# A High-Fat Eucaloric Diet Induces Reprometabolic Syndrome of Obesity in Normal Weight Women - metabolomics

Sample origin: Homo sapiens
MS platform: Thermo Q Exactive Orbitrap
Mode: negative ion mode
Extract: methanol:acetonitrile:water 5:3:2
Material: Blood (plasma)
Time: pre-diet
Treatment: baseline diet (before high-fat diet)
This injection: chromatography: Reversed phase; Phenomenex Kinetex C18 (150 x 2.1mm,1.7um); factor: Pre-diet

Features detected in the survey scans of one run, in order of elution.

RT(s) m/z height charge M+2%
160 321.205 2.7e5 - -
160 661.491 2.2e5 - -
160 349.206 1.6e5 - -
160 536.381 1.5e5 - -
160 521.388 9.8e4 - -
160 449.295 9.6e4 - -
160 439.343 9.2e4 - -
160 389.344 8.9e4 - -
160 657.336 8.6e4 - -
161 509.362 1.7e5 - -
161 375.314 1.1e5 - -
161 87.839 7.5e4 - -
161 72.992 8.6e4 - -
161 793.553 7.0e4 - -
161 97.003 1.9e5 - -
161 148.087 1.4e5 - -
161 185.066 1.1e5 - -
161 186.086 1.1e5 - -
161 211.099 1.0e5 - -
161 209.083 1.0e5 - -
161 209.058 8.8e4 - -
161 136.014 8.5e4 - -
162 421.333 1.1e5 - -
162 392.320 8.4e4 - -
162 94.028 1.2e5 - -
162 100.003 9.6e4 - -
162 238.093 8.4e4 - -
162 206.068 8.3e4 - -
162 329.249 3.8e5 - -
162 379.159 2.0e5 - -
162 315.211 1.8e5 - -
162 116.923 1.7e5 - -
162 337.192 1.5e5 - -
162 364.211 1.4e5 - -
162 339.255 1.2e5 - -
163 69.808 4.1e5 - -
163 241.121 3.5e5 - -
163 67.726 2.3e5 - -
163 753.626 2.2e5 1 -
163 93.044 2.1e5 - -
163 214.084 1.5e5 - -
163 256.132 1.1e5 - -
163 154.040 9.5e4 - -
163 168.056 9.4e4 - -
163 144.922 9.4e4 - -
163 205.109 7.1e4 - -
163 389.283 2.2e5 - -
163 463.344 1.6e5 - -
163 160.934 1.4e5 - -
163 419.152 1.4e5 - -
163 587.340 1.4e5 - -
163 161.913 8.4e4 - -
163 103.039 6.3e4 - -
164 108.032 6.9e4 - -
164 217.073 1.4e5 - -
164 317.127 1.1e5 - -
164 387.294 9.4e4 - -
164 265.096 8.2e4 - -
164 259.095 6.7e4 - -
165 84.021 7.7e4 - -
165 117.027 5.3e4 - -
165 185.070 6.6e4 - -
165 793.552 6.5e4 - -
165 269.249 5.9e4 - -
166 377.274 8.9e4 - -
166 143.107 8.7e4 - -
166 169.061 8.2e4 - -
166 139.061 7.5e4 - -
166 465.359 7.3e4 - -
166 495.318 5.9e4 - -
167 182.950 6.4e4 - -
167 143.070 5.5e4 - -
167 571.513 2.4e5 1 -
167 217.854 7.9e4 - -
167 146.965 7.3e4 - -
167 309.205 5.9e4 - -
167 215.010 7.1e4 - -
167 157.086 6.5e4 - -
168 614.359 3.0e5 - -
168 392.283 2.3e5 - -
168 116.923 2.1e5 - -
168 785.671 1.5e5 - -
168 688.582 1.4e5 - -
168 617.483 1.1e5 - -
168 669.299 1.1e5 - -
168 207.105 9.3e4 - -
168 765.557 7.9e4 - -
168 171.102 7.8e4 - -
168 299.259 1.5e5 - -
168 129.091 7.9e4 - -
168 256.846 6.5e4 - -
168 140.939 7.0e4 - -
169 415.307 1.4e5 - -
169 876.577 7.6e4 - -
169 517.390 7.0e4 - -
169 106.036 3.5e5 - -
170 116.923 2.2e5 - -
170 131.009 7.1e4 - -
170 135.038 1.2e5 - -
170 253.096 8.7e4 - -
170 163.098 7.3e4 - -
170 176.065 7.2e4 - -
171 521.389 1.2e5 - -
171 375.319 1.5e5 - -
171 702.598 1.4e5 - -
171 239.060 1.0e5 - -
171 535.352 8.7e4 - -
171 473.364 7.7e4 - -
171 724.529 7.6e4 - -
171 594.376 1.4e5 - -
171 375.314 1.1e5 - -
171 87.839 1.0e5 - -
171 113.071 8.1e4 - -
171 127.014 6.5e4 - -
172 687.579 2.4e5 - -
172 853.579 1.2e5 - -
172 828.569 9.8e4 - -
172 671.298 8.6e4 - -
172 116.923 3.5e5 - -
172 116.920 1.0e5 - -
172 593.374 3.3e5 - -
172 701.595 2.6e5 - -
172 671.351 2.0e5 - -
172 612.386 1.9e5 1 -
172 84.019 1.4e5 - -
172 186.041 1.3e5 - -
172 319.143 1.2e5 - -
172 97.328 1.2e5 - -
172 265.121 1.2e5 - -
172 267.100 1.1e5 - -
172 149.035 1.0e5 - -
172 213.078 9.8e4 - -
172 154.040 9.6e4 - -
172 245.116 9.5e4 - -
172 209.058 9.2e4 - -
172 238.110 8.8e4 - -
172 145.038 8.7e4 - -
172 259.095 8.5e4 - -
172 189.041 8.3e4 - -
172 303.112 8.1e4 - -
172 780.574 6.6e4 - -
173 597.369 3.7e5 - -
173 890.592 1.1e5 - -
173 701.540 1.0e5 - -
173 448.351 1.0e5 - -
173 474.389 9.2e4 - -
173 778.564 8.4e4 - -
173 372.294 6.2e4 - -
173 253.217 2.6e5 - -
173 415.322 1.4e5 - -
173 235.074 8.7e4 - -
173 231.089 7.3e4 - -
173 451.326 1.4e5 - -
173 535.404 1.2e5 - -
173 256.095 1.0e5 - -
173 124.998 6.6e4 - -
174 141.029 7.9e4 - -
174 265.096 1.0e5 - -
174 137.082 8.6e4 - -
174 163.098 8.0e4 - -
174 144.019 6.2e4 - -
174 779.571 1.4e5 - -
174 341.270 1.3e5 - -
174 140.985 1.2e5 - -
175 131.009 2.0e5 - -
175 206.068 1.1e5 - -
175 392.320 9.4e4 - -
175 133.014 8.3e4 - -
175 169.061 7.9e4 - -
175 208.062 1.1e5 - -
175 284.127 9.8e4 - -
175 185.066 8.5e4 - -
175 320.138 8.1e4 - -
176 155.001 3.6e5 - -
176 329.288 3.6e5 - -
176 716.525 2.7e5 1 -
176 509.362 2.3e5 - -
176 157.122 2.3e5 - -
176 403.325 2.1e5 - -
176 366.268 2.0e5 - -
176 834.530 1.9e5 1 -
176 598.371 1.5e5 - -
176 794.572 1.5e5 - -
176 551.363 1.5e5 - -
176 861.550 1.4e5 - -
176 657.336 1.4e5 - -
176 277.184 1.1e5 - -
176 367.358 1.0e5 - -
176 517.390 9.3e4 - -
176 417.341 4.2e5 - -
176 611.330 4.0e5 1 -
176 367.262 3.8e5 - -
176 807.604 3.8e5 1 -
176 447.349 3.5e5 - -
176 242.176 3.4e5 - -
176 180.033 3.2e5 - -
176 495.318 2.8e5 - -
176 473.385 2.5e5 - -
176 663.507 2.4e5 - -
176 726.545 2.1e5 1 -
176 65.171 1.9e5 - -
176 158.975 1.9e5 - -
176 411.348 1.8e5 - -
176 194.049 1.8e5 - -
176 87.839 1.6e5 - -
176 65.059 1.4e5 - -
176 365.219 1.3e5 - -
176 617.482 1.2e5 - -
176 293.180 1.1e5 - -
176 94.979 1.0e5 - -
176 309.175 9.0e4 - -
176 137.939 9.0e4 - -
177 185.027 8.5e4 - -
177 179.057 2.0e5 - -
177 154.061 1.4e5 - -
177 84.021 1.1e5 - -
177 128.009 9.4e4 - -
177 228.089 3.6e5 - -
177 251.105 2.8e5 - -
177 374.282 2.1e5 - -
177 320.271 1.9e5 - -
177 353.281 1.9e5 - -
177 282.111 1.4e5 - -
177 112.998 1.3e5 - -
177 218.068 1.3e5 - -
177 212.057 1.2e5 - -
177 367.297 1.2e5 - -
177 269.116 1.2e5 - -
177 789.592 1.1e5 - -
177 162.086 1.1e5 - -
177 355.159 1.1e5 - -
177 101.034 9.8e4 - -
177 253.084 9.6e4 - -
177 100.925 8.1e4 - -
177 153.030 7.4e4 - -
178 124.014 4.4e5 - -
178 119.035 4.4e5 - -
178 125.034 2.8e5 - -
178 152.046 2.2e5 - -
178 208.062 1.3e5 - -
178 339.266 1.2e5 - -
178 110.023 1.2e5 - -
178 129.045 1.1e5 - -
178 174.086 9.8e4 - -
178 201.097 9.7e4 - -
178 149.035 8.8e4 - -
178 203.104 1.3e5 - -
178 139.061 1.0e5 - -
178 559.471 2.2e5 - -
178 573.453 1.6e5 - -
178 248.080 1.1e5 - -
179 179.093 1.4e5 - -
179 151.070 8.2e4 - -
179 379.297 1.3e5 - -
179 346.287 1.2e5 - -
179 116.034 1.0e5 - -
179 67.950 4.0e5 - -
179 755.641 4.0e5 1 -
179 585.488 3.6e5 1 -
179 363.252 3.3e5 - -
179 833.619 3.2e5 1 -
179 282.236 2.2e5 - -
179 341.270 2.2e5 - -
179 473.364 2.0e5 - -
179 68.062 1.6e5 - -
179 443.357 1.6e5 - -
179 317.226 1.5e5 - -
180 349.236 3.8e5 - -
180 689.522 1.7e5 - -
180 164.057 1.6e5 - -
180 400.297 1.4e5 - -
180 521.334 1.3e5 - -
180 172.051 1.3e5 - -
180 307.143 1.3e5 - -
180 418.308 1.2e5 - -
180 298.156 1.0e5 - -
180 415.308 9.4e4 - -
180 206.076 8.7e4 - -
180 127.014 8.2e4 - -
180 243.100 3.7e5 - -
180 151.061 2.6e5 - -
180 255.100 2.4e5 - -
180 265.096 1.4e5 - -
180 106.010 1.3e5 - -
180 76.987 1.1e5 - -
180 227.201 1.1e5 - -
180 94.028 1.1e5 - -
180 147.055 9.5e4 - -
180 106.036 4.3e5 - -
180 151.050 1.6e5 - -
180 320.138 9.3e4 - -
180 277.096 8.7e4 - -
180 160.937 8.7e4 - -
181 135.944 2.9e5 - -
181 591.464 2.6e5 1 -
181 164.065 1.9e5 - -
181 332.138 1.5e5 - -
181 449.364 1.5e5 - -
181 137.939 1.2e5 - -
181 124.998 1.1e5 - -
181 309.174 1.0e5 - -
181 299.259 9.8e4 - -
181 244.084 9.8e4 - -
181 236.094 9.4e4 - -
181 780.574 8.1e4 - -
181 259.095 7.4e4 - -
181 865.580 2.2e5 - -
181 389.336 2.1e5 - -
181 201.957 1.2e5 - -
181 375.269 1.2e5 - -
181 362.286 1.9e5 - -
181 115.075 7.2e4 - -
181 97.328 7.0e4 - -
182 127.000 3.7e5 - -
182 389.331 1.4e5 - -
182 94.979 1.1e5 - -
182 116.893 1.0e5 - -
182 185.027 9.1e4 - -
182 351.203 8.6e4 - -
182 474.389 6.2e4 - -
182 468.289 1.0e5 - -
182 778.564 5.7e4 - -
183 246.100 1.4e5 - -
183 93.019 9.5e4 - -
183 117.027 7.5e4 - -
183 156.030 1.0e5 - -
183 148.014 9.5e4 - -
183 206.068 9.3e4 - -
184 826.561 4.4e5 - -
184 597.369 3.4e5 1 -
184 701.595 2.7e5 - -
184 594.376 1.4e5 - -
184 449.295 1.2e5 - -
184 842.584 1.2e5 - -
184 535.407 1.2e5 - -
184 580.361 1.1e5 - -
184 375.269 1.1e5 - -
184 509.362 1.1e5 - -
184 672.353 1.1e5 - -
184 521.388 1.0e5 - -
184 87.839 9.8e4 - -
184 867.594 8.9e4 - -
184 163.025 2.0e5 - -
184 167.020 1.7e5 - -
184 144.019 1.3e5 - -
184 851.564 1.3e5 1 -
184 133.943 1.3e5 - -
184 285.083 1.1e5 - -
184 779.571 1.1e5 - -
184 124.998 1.1e5 - -
184 451.325 1.1e5 - -
184 290.116 1.0e5 - -
184 96.019 1.0e5 - -
184 94.028 1.0e5 - -
184 365.219 9.8e4 - -
184 66.016 9.6e4 - -
184 172.051 9.5e4 - -
184 198.042 9.2e4 - -
184 139.014 9.2e4 - -
184 121.014 8.9e4 - -
184 258.100 8.7e4 - -
184 116.914 8.6e4 - -
184 168.077 8.6e4 - -
184 151.070 8.4e4 - -
184 213.078 8.2e4 - -
184 175.081 7.6e4 - -
184 207.088 7.6e4 - -
184 116.923 4.0e5 - -
184 117.931 1.1e5 - -
184 116.893 9.2e4 - -
184 115.075 7.3e4 - -
184 73.028 6.8e4 - -
184 147.075 5.5e4 - -
185 239.060 9.0e4 - -
185 116.034 6.2e4 - -
185 119.035 4.2e5 - -
185 160.087 6.9e4 - -
186 493.390 1.1e5 - -
186 231.089 6.8e4 - -
186 540.435 7.7e4 - -
186 176.065 6.4e4 - -
186 116.941 6.2e4 - -
186 141.066 4.8e4 - -
187 599.545 1.0e5 - -
187 375.269 8.9e4 - -
187 134.893 6.8e4 - -
187 341.270 1.1e5 - -
187 101.023 5.6e4 - -
187 144.030 7.9e4 - -
188 119.035 3.5e5 - -
188 425.364 4.0e5 - -
188 159.942 9.1e4 - -
188 501.395 9.1e4 - -
188 106.047 7.4e4 - -
188 116.937 6.5e4 - -
188 238.110 6.5e4 - -
188 344.138 6.4e4 - -
188 92.013 5.4e4 - -
189 106.010 1.2e5 - -
189 140.939 7.2e4 - -
